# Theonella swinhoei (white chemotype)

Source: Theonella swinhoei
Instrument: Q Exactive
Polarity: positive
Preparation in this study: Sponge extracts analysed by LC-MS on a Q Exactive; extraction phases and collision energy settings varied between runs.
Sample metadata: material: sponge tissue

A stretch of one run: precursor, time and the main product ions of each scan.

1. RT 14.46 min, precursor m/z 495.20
81.0702/2 83.0861/1 86.0967/2 95.0857/2 97.1016/1 104.1074/2 109.1012/2 173.0210/2 184.0731/57 185.0767/5 221.1172/2 275.0883/2 355.2835/59 435.1865/3 495.1980/100

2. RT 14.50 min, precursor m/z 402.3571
85.0289/5 283.2627/100 284.2660/19 402.3568/23

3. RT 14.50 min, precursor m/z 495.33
86.0970/3 184.0732/100 185.0767/8 355.2838/8

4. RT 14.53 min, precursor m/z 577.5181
57.0707/34 67.0549/12 69.0705/28 71.0862/36 73.0291/100 81.0704/30 83.0859/30 85.1018/10 89.0602/34 95.0859/63 97.1014/40 104.1073/23 109.1014/45 123.1169/12 133.0858/11 135.1168/9 265.2510/11 577.5191/54

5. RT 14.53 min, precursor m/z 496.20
86.0968/3 184.0731/100 185.0766/26 186.0775/5 355.2837/9 356.2858/3 496.1996/8

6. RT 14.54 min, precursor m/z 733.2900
117.0914/2 133.0859/17 177.1118/3 237.0097/19 325.2721/14 329.0583/6 391.0126/16 409.0231/100 410.0247/11

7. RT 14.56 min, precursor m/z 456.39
70.0658/2 95.0859/2 115.0868/16 156.0419/3 299.2575/23 300.2609/100 301.2636/19 302.2660/2 314.2762/5

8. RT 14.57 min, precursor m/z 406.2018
119.0603/3 195.0916/4 212.1179/100 213.1216/15 313.1437/9 406.2019/25

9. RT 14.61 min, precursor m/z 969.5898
86.0970/14 92.0995/10 146.9817/45 180.1679/2 232.1471/2 311.2562/14 379.0411/3 425.5048/2 457.2319/100 458.2347/16 516.3052/65 517.3087/14

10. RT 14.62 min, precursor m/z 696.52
102.0679/6 115.0754/4 117.0908/5 124.0808/3 133.0857/58 146.0933/7 173.0796/3 177.1118/21 221.1371/4 309.2782/100 310.2814/21 332.0993/3 519.1766/4

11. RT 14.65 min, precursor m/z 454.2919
57.0707/3 58.0659/7 71.0862/3 81.0705/3 83.0860/3 85.1017/2 95.0858/5 97.1015/2 109.1014/2 111.1171/3 156.0419/4 243.2318/3 299.2574/100 300.2607/23 313.2730/16 314.2766/4

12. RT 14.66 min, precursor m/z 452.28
81.0703/3 95.0859/2 155.0103/3 237.2207/2 280.2630/3 281.0988/3 299.2579/6 311.2574/100 312.2608/23
